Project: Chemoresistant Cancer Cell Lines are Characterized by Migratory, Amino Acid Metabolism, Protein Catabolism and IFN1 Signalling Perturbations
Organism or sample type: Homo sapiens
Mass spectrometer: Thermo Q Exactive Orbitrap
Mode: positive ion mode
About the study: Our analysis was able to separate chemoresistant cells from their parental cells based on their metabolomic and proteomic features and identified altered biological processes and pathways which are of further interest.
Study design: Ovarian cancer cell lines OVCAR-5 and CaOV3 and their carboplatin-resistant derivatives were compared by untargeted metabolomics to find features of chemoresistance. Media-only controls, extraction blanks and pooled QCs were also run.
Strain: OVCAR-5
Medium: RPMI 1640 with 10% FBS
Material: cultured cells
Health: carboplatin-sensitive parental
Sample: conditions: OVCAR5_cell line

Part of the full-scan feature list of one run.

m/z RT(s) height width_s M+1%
358.2446 864 2.7e6 9 -
365.9876 864 1.3e6 6 -
774.7849 865 2.3e6 7 -
752.8035 865 2.1e6 11 -
471.3724 865 1.5e6 7 -
703.4982 865 1.3e6 29 -
115.0505 865 1.2e6 17 -
235.9228 865 9.2e5 6 -
566.8052 865 8.5e5 5 -
668.8240 865 3.5e6 14 -
836.7861 865 2.9e6 7 -
400.8377 865 2.5e6 9 -
334.8658 865 2.3e6 12 -
438.8325 865 1.9e6 10 -
396.0182 865 1.9e6 10 -
1004.7496 865 1.7e6 7 -
544.8238 865 1.7e6 12 -
920.7668 865 1.7e6 7 -
440.8564 865 1.6e6 11 -
754.8012 865 1.4e6 5 -
482.8226 865 1.3e6 12 -
460.8405 866 2.7e6 12 -
378.8556 866 1.7e6 11 -
858.7672 866 1.7e6 9 -
628.8047 866 1.7e6 12 -
586.8387 866 1.6e6 9 -
273.9920 866 1.2e6 5 -
1062.7057 866 9.6e5 13 -
502.8568 867 3.1e6 13 -
664.7812 867 1.9e6 12 -
504.8046 867 1.9e6 9 -
524.8398 867 1.6e6 11 -
233.9990 867 1.4e6 8 -
692.8031 867 1.3e6 14 -
894.7435 867 1.2e6 11 -
978.7257 867 1.2e6 10 -
356.8734 868 2.3e6 21 -
392.8245 868 1.9e6 16 -
670.8210 868 1.7e6 9 -
728.7770 868 1.7e6 5 -
608.8199 868 1.5e6 7 -
786.7365 868 1.3e6 16 -
518.8000 868 1.1e6 12 -
376.8582 869 3.4e6 16 -
810.7623 869 2.4e6 12 -
580.7992 869 2.1e6 16 -
644.7965 869 1.7e6 16 -
666.7778 869 1.7e6 11 -
128.9719 869 1.7e6 6 -
748.7617 869 1.3e6 10 -
436.8147 869 1.1e6 15 -
102.0552 869 9.2e5 12 -
416.8769 870 3.0e6 21 -
498.8156 870 2.0e6 10 -
164.0296 870 1.9e6 11 -
560.8146 870 1.8e6 17 -
812.7593 870 1.4e6 10 -
132.0486 870 1.3e6 4 -
334.8912 870 1.3e6 16 -
221.9877 870 1.2e6 5 -
896.7418 870 1.0e6 9 -
310.0865 870 9.0e5 12 -
217.1049 870 6.8e5 10 -
351.2275 870 6.7e5 6 -
434.8171 871 2.0e6 14 -
700.7585 871 1.9e6 10 -
784.7396 871 1.0e6 13 -
724.7365 871 1.0e6 9 -
433.9915 871 9.7e5 5 -
179.0485 871 7.8e5 5 -
130.0639 871 6.6e5 9 -
621.3815 871 6.4e5 34 -
638.7576 872 1.5e6 17 -
582.7973 872 1.5e6 12 -
954.6996 872 1.2e6 11 -
418.8743 872 1.2e6 11 -
450.7827 872 1.1e6 12 -
750.7622 872 1.1e6 8 -
1038.6826 872 7.5e5 8 -
520.7957 872 7.2e5 14 -
354.8292 872 7.2e5 23 -
448.7869 872 6.8e5 19 -
492.7755 872 6.0e5 18 -
309.0939 873 2.9e6 15 -
642.7994 873 2.7e6 19 -
390.8274 873 2.5e6 17 -
726.7822 873 1.7e6 14 -
456.7987 873 1.6e6 20 -
702.7550 873 1.6e6 16 -
458.7961 873 1.1e6 18 -
952.7022 873 1.1e6 12 -
1012.6573 873 9.0e5 14 -
352.7545 873 8.8e5 26 -
178.0588 873 8.7e5 10 -
980.7249 873 7.9e5 11 -
362.7428 874 3.3e6 22 -
496.8186 874 2.5e6 19 -
431.9949 874 1.6e6 10 -
125.0762 874 1.4e6 13 -
870.7182 874 1.2e6 12 -
640.7548 874 1.1e6 19 -
868.7185 874 1.1e6 14 -
926.6783 874 1.1e6 12 -
128.9668 874 8.8e5 7 -
123.0553 874 6.8e5 40 -
157.0740 874 5.6e5 11 -
558.8175 875 2.6e6 19 -
174.0114 875 1.6e6 10 -
165.0880 875 8.9e5 13 -
489.9541 875 8.2e5 11 -
620.7700 875 7.9e5 14 -
341.7638 875 6.9e5 24 -
464.3344 875 1.1e6 46 61
128.9496 876 2.8e6 8 -
110.0713 876 1.7e6 9 -
246.1812 876 1.4e6 14 -
289.9285 876 6.8e5 10 -
244.0791 877 1.2e6 14 -
233.0629 877 9.9e5 9 -
95.0605 877 8.3e5 24 -
259.0250 877 7.6e5 11 -
297.9416 877 7.2e5 10 -
355.8999 877 7.0e5 9 -
514.7584 877 6.0e5 15 -
395.2151 878 3.2e6 18 25
191.9776 878 1.7e6 12 -
477.3314 878 1.2e6 137 -
128.9435 878 1.2e6 33 -
194.1025 878 9.9e5 15 -
337.9339 878 5.8e5 12 -
134.0188 879 2.4e6 11 -
231.9700 879 8.6e5 8 -
696.7164 879 6.3e5 20 -
425.8093 879 6.3e5 8 -
94.0621 880 2.9e6 8 -
132.1019 881 1.3e6 18 -
455.3495 881 9.3e5 31 -
374.2363 881 8.8e5 26 -
193.9747 881 7.2e5 10 -
367.8504 881 6.8e5 8 -
307.8949 881 5.8e5 8 -
599.4014 881 5.7e5 26 -
128.9343 882 1.0e6 8 -
453.8457 882 7.6e5 26 -
186.0778 882 7.3e5 18 -
284.8415 883 6.3e5 49 -
147.0895 885 7.9e5 13 -
882.5409 885 5.8e5 19 -
154.1003 886 2.0e6 12 -
538.6589 887 9.1e5 49 -
634.5898 887 8.6e5 27 -
171.1128 888 1.2e6 36 -
684.6400 888 1.0e6 52 -
610.5626 888 8.1e5 27 -
770.6166 888 6.7e5 52 -
398.7614 889 2.6e6 55 -
486.6585 889 1.8e6 27 -
572.6376 889 1.1e6 30 -
767.5750 889 1.0e6 18 -
544.6172 889 7.5e5 24 -
378.7287 889 7.3e5 27 -
786.4345 889 6.3e5 22 -
808.4643 889 5.9e5 17 -
686.6362 889 5.6e5 49 -
318.7732 890 3.2e6 30 -
242.0772 890 1.7e6 12 -
782.4407 890 1.6e6 20 -
179.9331 890 1.2e6 36 -
784.4375 890 1.2e6 20 -
494.6466 890 1.1e6 27 -
632.5927 890 1.1e6 32 -
780.4437 890 1.1e6 24 -
762.6185 890 8.9e5 14 -
630.5955 890 8.7e5 35 -
764.6218 890 8.3e5 27 -
276.7278 890 7.9e5 35 -
860.5119 890 6.9e5 34 -
802.5527 890 6.6e5 43 -
778.4465 890 5.9e5 21 -
428.6994 891 3.2e6 27 -
376.7319 891 3.0e6 28 -
546.6142 891 2.0e6 24 -
550.6086 891 1.9e6 26 -
772.5330 891 1.6e6 20 -
776.5277 891 1.1e6 22 -
123.9715 891 1.0e6 56 -
552.6054 891 9.1e5 27 -
769.5711 891 7.6e5 17 -
181.9302 891 7.5e5 35 -
664.5272 891 7.4e5 26 -
320.7703 891 6.1e5 24 -
492.6495 892 3.3e6 27 -
548.6113 892 2.9e6 24 -
121.9745 892 2.2e6 55 -
608.5668 892 1.4e6 27 -
600.6578 892 1.3e6 52 -
574.6338 892 1.2e6 27 -
777.4861 892 1.2e6 21 -
775.4880 892 1.0e6 18 -
530.6451 892 7.8e5 15 -
